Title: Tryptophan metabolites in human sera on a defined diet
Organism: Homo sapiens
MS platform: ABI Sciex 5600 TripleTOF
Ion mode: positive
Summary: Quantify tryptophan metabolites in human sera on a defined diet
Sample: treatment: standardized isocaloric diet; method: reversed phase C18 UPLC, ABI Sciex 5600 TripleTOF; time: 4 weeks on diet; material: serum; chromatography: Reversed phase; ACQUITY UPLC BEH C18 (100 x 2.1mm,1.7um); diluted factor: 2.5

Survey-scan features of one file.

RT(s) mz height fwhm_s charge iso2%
566 392.334 1.4e2 32 - -
566 172.995 1.1e2 39 - -
566 70.996 1.0e2 34 - -
566 171.165 8.4e1 23 - -
566 262.889 6.0e1 16 - -
566 177.110 5.1e1 16 - -
568 159.979 2.8e2 37 - -
568 316.286 2.6e2 11 - -
568 258.915 2.4e2 16 - -
568 102.021 1.1e2 46 - -
570 352.287 5.8e2 16 - -
570 294.275 2.5e2 14 - -
570 350.270 2.0e2 32 - -
570 292.222 1.9e2 25 - -
570 278.253 1.1e2 48 - -
570 111.053 6.6e1 23 - -
573 250.171 4.5e2 21 - -
573 245.164 1.7e2 14 - -
573 184.904 7.7e1 53 - -
577 232.161 2.1e2 9 - -
580 355.151 5.5e2 7 - -
580 155.122 3.7e2 9 - -
580 111.090 2.8e2 7 - -
582 305.169 6.3e2 9 - -
582 207.159 3.8e2 18 - -
582 358.154 2.0e2 21 - -
582 139.088 1.9e2 18 - -
582 277.173 1.7e2 23 - -
582 203.074 1.7e2 11 - -
582 310.275 1.6e2 18 - -
582 158.169 6.7e1 12 - -
584 315.171 7.3e2 7 1 -
584 197.103 6.1e2 14 - -
584 265.170 4.0e2 14 - -
584 223.156 2.4e2 18 - -
584 138.142 2.1e2 14 - -
584 84.003 1.8e2 28 - -
584 128.080 7.7e1 14 - -
584 83.945 4.5e1 32 - -
587 269.168 4.3e2 14 - -
587 113.972 3.5e2 21 - -
587 145.968 1.8e2 9 - -
587 128.982 1.0e2 25 - -
587 113.043 8.3e1 21 - -
587 137.144 5.6e1 28 - -
587 86.103 5.2e1 14 - -
589 126.974 4.6e2 18 - -
589 213.132 3.4e2 9 - -
589 100.965 2.8e2 21 - -
589 279.125 1.7e2 23 - -
589 367.346 1.1e2 18 - -
589 131.980 1.1e2 25 - -
589 367.312 7.7e1 16 - -
589 68.998 6.0e1 23 - -
591 104.019 2.7e2 9 - -
591 193.105 2.1e2 9 - -
591 249.218 1.7e2 25 - -
591 110.970 1.3e2 25 - -
591 217.183 9.9e1 23 - -
591 111.126 9.4e1 30 - -
591 104.078 7.6e1 25 - -
593 315.123 5.0e2 9 - -
593 139.125 4.1e2 9 - -
593 352.353 3.9e2 21 - -
593 391.331 3.4e2 21 - -
593 355.152 3.0e2 11 - -
593 149.107 1.4e2 23 - -
593 309.203 1.4e2 21 - -
593 129.081 1.3e2 25 - -
593 297.204 1.2e2 23 - -
593 317.186 1.1e2 16 - -
593 393.342 1.1e2 25 - -
596 373.230 6.0e2 11 - -
596 389.299 4.5e2 16 - -
596 279.188 4.5e2 16 - -
596 197.176 4.2e2 14 - -
596 341.135 3.6e2 21 - -
596 371.147 3.6e2 23 - -
596 321.170 3.5e2 11 - -
596 355.213 2.7e2 11 - -
596 193.142 2.6e2 9 - -
596 295.188 2.5e2 18 - -
596 307.189 2.3e2 32 - -
596 221.139 2.2e2 23 - -
596 179.161 2.2e2 14 - -
596 267.190 2.2e2 23 - -
596 141.002 2.1e2 9 - -
596 366.184 2.1e2 14 - -
596 353.236 1.8e2 16 - -
596 87.951 1.7e2 16 - -
596 351.224 1.6e2 11 - -
596 313.132 1.6e2 9 - -
596 330.301 1.5e2 23 - -
596 234.007 1.5e2 46 - -
596 399.249 1.4e2 11 - -
596 321.207 1.4e2 21 - -
596 188.074 1.3e2 53 - -
596 99.053 1.3e2 14 - -
596 285.164 1.3e2 25 - -
596 171.096 1.2e2 18 - -
596 171.166 1.2e2 9 - -
596 239.264 1.2e2 25 - -
596 138.993 1.2e2 28 - -
596 161.028 1.2e2 39 - -
596 325.202 1.1e2 23 - -
596 312.290 9.6e1 18 - -
596 172.012 9.3e1 25 - -
598 285.250 7.7e2 9 - -
598 331.247 2.9e2 16 - -
598 143.121 1.4e2 14 - -
600 153.106 4.4e2 16 - -
600 247.122 3.7e2 14 - -
600 316.173 2.4e2 9 - -
600 107.095 2.3e2 18 - -
600 171.119 2.0e2 37 - -
600 417.262 1.8e2 25 - -
600 167.124 1.2e2 62 - -
600 151.126 8.1e1 37 - -
600 158.134 7.6e1 28 - -
600 171.153 6.2e1 9 - -
603 153.143 6.4e2 9 - -
603 223.194 5.8e2 9 - -
603 207.124 5.5e2 11 - -
603 135.130 5.1e2 9 - -
603 253.172 3.0e2 11 - -
603 161.111 2.7e2 16 - -
603 263.155 2.0e2 18 - -
603 109.110 2.0e2 9 - -
603 181.141 1.7e2 14 - -
603 133.113 1.1e2 18 - -
603 93.077 7.8e1 51 - -
605 225.982 8.6e1 23 - -
605 186.241 5.2e1 25 - -
607 167.933 8.3e1 41 - -
607 145.065 6.9e1 18 - -
607 153.069 5.5e1 21 - -
607 90.953 4.5e1 25 - -
610 401.265 2.9e2 7 - -
610 126.972 2.8e2 30 - -
610 267.152 2.5e2 11 - -
610 227.153 1.1e2 14 - -
610 140.000 1.1e2 25 - -
610 134.083 1.0e2 16 - -
610 369.286 9.0e1 18 - -
610 268.192 8.6e1 18 - -
610 169.139 8.2e1 53 - -
610 191.052 7.0e1 18 - -
610 113.069 6.9e1 18 - -
612 355.252 3.8e2 12 - -
614 319.240 3.1e2 11 - -
614 267.154 2.6e2 16 - -
614 281.169 2.0e2 7 - -
614 187.080 2.0e2 23 - -
614 211.157 1.9e2 34 - -
614 311.220 1.8e2 14 - -
614 339.218 1.7e2 28 - -
614 251.194 1.5e2 21 - -
614 123.067 1.3e2 14 - -
614 274.122 1.3e2 14 - -
614 187.979 1.1e2 18 - -
614 181.103 1.1e2 21 - -
614 204.163 9.5e1 12 - -
614 262.887 9.2e1 18 - -
614 171.098 8.7e1 25 - -
614 214.115 6.8e1 18 - -
616 350.272 8.2e2 21 - -
616 297.166 7.4e2 9 - -
616 151.090 2.7e2 23 - -
616 316.179 1.5e2 14 - -
616 477.364 1.4e2 14 - -
616 291.193 1.2e2 18 - -
616 125.975 9.9e1 55 - -
616 128.983 8.9e1 21 - -
616 212.187 8.7e1 21 - -
616 105.078 8.3e1 23 - -
616 141.105 8.1e1 32 - -
616 144.116 7.8e1 48 - -
616 158.097 7.1e1 23 - -
616 101.949 6.9e1 32 - -
616 125.998 5.7e1 21 - -
621 255.188 6.6e2 21 - -
621 273.200 6.5e2 21 - -
621 287.218 3.8e2 16 - -
621 221.143 2.2e2 25 - -
621 335.278 2.0e2 14 - -
621 179.126 1.6e2 44 - -
621 253.209 1.1e2 18 - -
621 228.219 1.1e2 21 - -
621 353.361 8.9e1 32 - -
621 161.114 7.7e1 23 - -
623 253.170 4.6e2 30 - -
623 129.066 4.4e2 11 - -
623 383.251 2.5e2 11 - -
623 197.138 2.4e2 14 - -
623 158.018 1.9e2 18 - -
623 150.142 1.8e2 23 - -
623 123.065 1.6e2 21 - -
623 111.053 1.5e2 14 - -
623 293.207 1.5e2 12 - -
623 155.121 1.2e2 16 - -
